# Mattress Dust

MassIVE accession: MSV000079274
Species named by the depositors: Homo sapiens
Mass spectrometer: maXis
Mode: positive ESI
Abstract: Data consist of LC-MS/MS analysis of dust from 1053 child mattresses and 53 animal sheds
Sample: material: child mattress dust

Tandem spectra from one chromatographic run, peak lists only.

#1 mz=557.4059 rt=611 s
strong (>30%): 557.401
medium (5-30%): 555.385
weak (<5%): 177.109 378.280

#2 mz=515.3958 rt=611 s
strong (>30%): 513.373 515.390

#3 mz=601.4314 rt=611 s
strong (>30%): 601.427
medium (5-30%): 311.292 312.300 599.411
weak (<5%): 133.085 177.107

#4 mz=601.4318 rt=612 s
strong (>30%): 601.428
medium (5-30%): 311.296 312.299
weak (<5%): 177.113 599.404

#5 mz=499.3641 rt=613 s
strong (>30%): 499.362
weak (<5%): 283.259

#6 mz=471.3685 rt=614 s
strong (>30%): 469.351 471.366

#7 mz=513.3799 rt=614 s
strong (>30%): 513.376
medium (5-30%): 511.358

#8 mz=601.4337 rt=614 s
strong (>30%): 601.429
medium (5-30%): 311.296
weak (<5%): 133.089

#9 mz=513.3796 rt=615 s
strong (>30%): 513.378
medium (5-30%): 511.357
weak (<5%): 229.106

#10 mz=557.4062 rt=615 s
strong (>30%): 557.404
medium (5-30%): 311.296
weak (<5%): 133.086 312.297 555.383

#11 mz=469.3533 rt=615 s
strong (>30%): 469.351
weak (<5%): 226.220 281.248

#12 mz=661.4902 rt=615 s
strong (>30%): 661.487
medium (5-30%): 659.442

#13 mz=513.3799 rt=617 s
strong (>30%): 513.376
weak (<5%): 257.139 511.362

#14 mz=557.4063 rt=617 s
strong (>30%): 557.404
medium (5-30%): 311.295
weak (<5%): 273.132

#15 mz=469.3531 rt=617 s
strong (>30%): 469.351
medium (5-30%): 226.213 467.333

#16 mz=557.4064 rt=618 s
strong (>30%): 557.404

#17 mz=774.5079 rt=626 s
strong (>30%): 774.505
medium (5-30%): 133.087 177.111
weak (<5%): 144.077 166.089 210.111 221.138 232.127 341.344 421.235 772.528

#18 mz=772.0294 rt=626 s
strong (>30%): 133.085 144.077 166.087 177.112 188.103 221.138 232.126 333.186 377.214 421.242 772.018
medium (5-30%): 210.121 254.140 265.167 341.338

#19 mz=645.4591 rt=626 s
strong (>30%): 645.457
weak (<5%): 165.052

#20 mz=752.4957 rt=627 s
strong (>30%): 752.490
weak (<5%): 122.062 133.086 144.076 166.090 175.091 177.110 188.104 210.117 222.141 292.729 333.188 377.214 419.223 421.239 523.269 701.385 745.428 750.011 750.490

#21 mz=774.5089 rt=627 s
strong (>30%): 774.503
medium (5-30%): 133.085
weak (<5%): 166.088 177.113 333.179 377.222

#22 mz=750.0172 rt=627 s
strong (>30%): 133.085 144.077 166.088 177.111 188.102 221.137 265.163 377.215 421.239
medium (5-30%): 124.081 131.071 134.092 210.111 232.126 253.285 254.140 314.243 336.266 378.216 611.337 701.398 745.414 750.013

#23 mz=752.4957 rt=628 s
strong (>30%): 752.493
weak (<5%): 133.086 144.076 166.086 177.114 188.102 221.136 232.126 377.215 485.366

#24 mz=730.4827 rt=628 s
strong (>30%): 730.479
weak (<5%): 133.088 144.078 166.090 177.113 188.102 210.117 221.141 333.188 377.217 441.326 655.359 701.404 728.514

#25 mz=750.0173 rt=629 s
strong (>30%): 133.086 144.078 166.090 177.114 178.117 210.114 221.142 333.190 377.212 421.240
medium (5-30%): 188.103 289.159 750.014

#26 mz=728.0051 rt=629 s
strong (>30%): 133.086 144.076 166.090 177.112 727.996
medium (5-30%): 131.070 188.103 210.115 221.139 254.145 265.168 333.188 377.215 413.296 419.225 421.235 507.269 683.373

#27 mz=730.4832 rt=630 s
strong (>30%): 730.476
weak (<5%): 133.086 144.076 166.089 177.112 178.117 188.103 210.115 221.135 232.126 265.171 289.163 309.207 314.237 333.187 336.258 377.216 413.292 421.237 455.330 465.262 471.324 657.370 728.001 728.498

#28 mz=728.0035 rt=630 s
strong (>30%): 117.089 133.086 144.075 166.090 177.111 188.103 210.116 221.137 265.165 289.164 377.214 421.238
medium (5-30%): 169.196 175.095 199.092 232.128 331.171 333.188 336.753 341.332 375.193 391.200 419.222 469.352 485.341 657.379 727.996

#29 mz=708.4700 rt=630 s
strong (>30%): 708.464
weak (<5%): 102.065 133.086 144.078 166.089 175.098 177.111 188.101 221.136 254.146 333.186 334.194 358.770 377.211 419.228 443.296 507.281 613.348

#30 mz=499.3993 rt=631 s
strong (>30%): 499.396
medium (5-30%): 165.053
weak (<5%): 121.026

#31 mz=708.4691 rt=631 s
strong (>30%): 708.463
weak (<5%): 117.091 133.085 134.092 144.075 166.089 177.112 188.101 210.116 221.140 333.188 377.215 421.240 427.298 455.338 463.243 465.270 499.356 513.388 515.353 655.349 657.366 701.397 706.481

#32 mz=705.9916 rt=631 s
strong (>30%): 133.084 144.075 166.088 177.112 188.101 210.115 221.138 377.216 421.237
medium (5-30%): 117.091 141.161 155.101 197.229 232.129 254.143 265.167 289.161 333.186 375.195 378.215 457.321 485.350 701.397

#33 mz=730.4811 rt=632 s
strong (>30%): 730.473
medium (5-30%): 133.085 144.078 177.112 188.098 726.927
weak (<5%): 117.094 166.089 377.210 686.461

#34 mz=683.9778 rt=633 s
strong (>30%): 133.085 144.076 166.088 177.112 188.104 221.139 333.187 377.215 421.239
medium (5-30%): 102.066 178.114 199.125 210.116 232.128 289.160 375.204 419.235 463.254 499.360 513.376 613.348 657.366

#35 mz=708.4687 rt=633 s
strong (>30%): 708.464
weak (<5%): 122.065 133.086 144.075 166.088 177.112 188.104 210.122 254.141 377.214 378.224 421.236 422.243

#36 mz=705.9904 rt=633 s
strong (>30%): 133.085 144.075 177.111 188.104 703.500
medium (5-30%): 166.088 210.114 232.128 265.163 276.152 287.145 333.187 377.214 457.319 701.395

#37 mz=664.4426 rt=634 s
strong (>30%): 664.437
weak (<5%): 133.085 144.076 166.090 167.091 177.111 178.114 188.101 221.138 232.128 276.157 333.184 377.214 419.223 421.239 657.366 658.361

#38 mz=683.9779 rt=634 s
strong (>30%): 133.085 144.077 166.087 177.111 188.101 210.117 221.140 377.214
medium (5-30%): 134.090 175.096 254.142 265.163 276.151 297.317 303.147 314.242 333.190 419.224 421.239 485.331 499.356 627.483 657.358 658.376

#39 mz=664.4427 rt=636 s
strong (>30%): 664.436
weak (<5%): 97.099 117.094 133.085 144.075 166.089 177.110 188.102 199.090 210.116 221.138 232.127 287.143 289.164 333.187 377.212 378.225 421.234 455.332 465.266 501.355 613.330 657.359 661.472

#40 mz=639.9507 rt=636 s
strong (>30%): 133.085 144.076 166.088 177.113 188.102 221.137 377.213 421.242
medium (5-30%): 175.094 178.115 210.113 222.142 232.128 311.292 333.188 334.186 375.199 413.287 455.330 457.309 527.390 569.320 613.336

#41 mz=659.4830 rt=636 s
strong (>30%): 133.085 144.078 166.088 177.110 188.101 377.208
medium (5-30%): 102.067 124.079 134.088 155.097 210.113 221.136 232.130 243.121 265.161 289.161 312.302 331.170 333.188 375.199 383.206 421.242 457.312 465.259 483.364 499.355 613.318 657.367

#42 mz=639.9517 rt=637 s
strong (>30%): 133.086 144.075 166.090 177.112 221.137 333.189 377.213 421.242
medium (5-30%): 134.089 188.103 199.093 210.114 232.130 287.146 375.197 419.226 463.240 479.251 513.380 569.313 613.336

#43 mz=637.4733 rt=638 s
strong (>30%): 133.086 144.076 166.088 177.112
medium (5-30%): 102.068 117.089 131.070 151.086 155.100 188.102 199.123 210.115 221.137 232.132 309.190 333.191 375.195 377.214 419.223 421.238 427.308 455.339 469.374 471.321 501.339 613.341

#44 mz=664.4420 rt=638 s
strong (>30%): 664.435
medium (5-30%): 133.083 144.075 166.087
weak (<5%): 210.114 661.469 662.487

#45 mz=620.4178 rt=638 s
strong (>30%): 620.411
weak (<5%): 117.091 131.070 133.085 144.074 166.089 177.111 210.113 221.137 333.184 334.196 377.209 378.216 419.222 421.236 435.209 487.306 567.299 613.336 617.451 618.448

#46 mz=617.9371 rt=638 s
strong (>30%): 615.442
medium (5-30%): 102.067 133.085 144.075 166.089 177.111 188.102 210.112 221.138 243.121 265.164 289.161 333.188 377.213 421.243 613.337
weak (<5%): 427.298 463.246 486.349 499.362 513.378 614.340

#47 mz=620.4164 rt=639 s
strong (>30%): 620.412
weak (<5%): 133.085 134.087 144.076 166.090 177.111 188.101 210.114 221.137 289.164 333.187 334.189 375.197 377.215 378.213 421.241 441.317 463.247 471.327 525.287 613.341 617.450 618.445

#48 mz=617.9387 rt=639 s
strong (>30%): 133.086 144.075 177.112 615.442
medium (5-30%): 155.097 166.089 178.116 188.101 210.115 221.137 232.125 243.120 254.142 289.159 333.187 377.216 378.213 421.243 463.252 569.314 613.339 614.342
weak (<5%): 525.281 529.363

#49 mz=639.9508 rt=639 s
strong (>30%): 133.085 144.076 166.088 177.111 221.136 232.124 333.185 377.214 419.232 421.240
medium (5-30%): 457.298

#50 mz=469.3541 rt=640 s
strong (>30%): 469.350
weak (<5%): 467.374

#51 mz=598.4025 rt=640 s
strong (>30%): 598.398
weak (<5%): 133.085 144.075 165.053 166.089 177.111 188.101 210.116 221.137 333.188 334.188 377.212 378.217 421.238 457.318 463.251 499.366 525.287 569.310 570.318
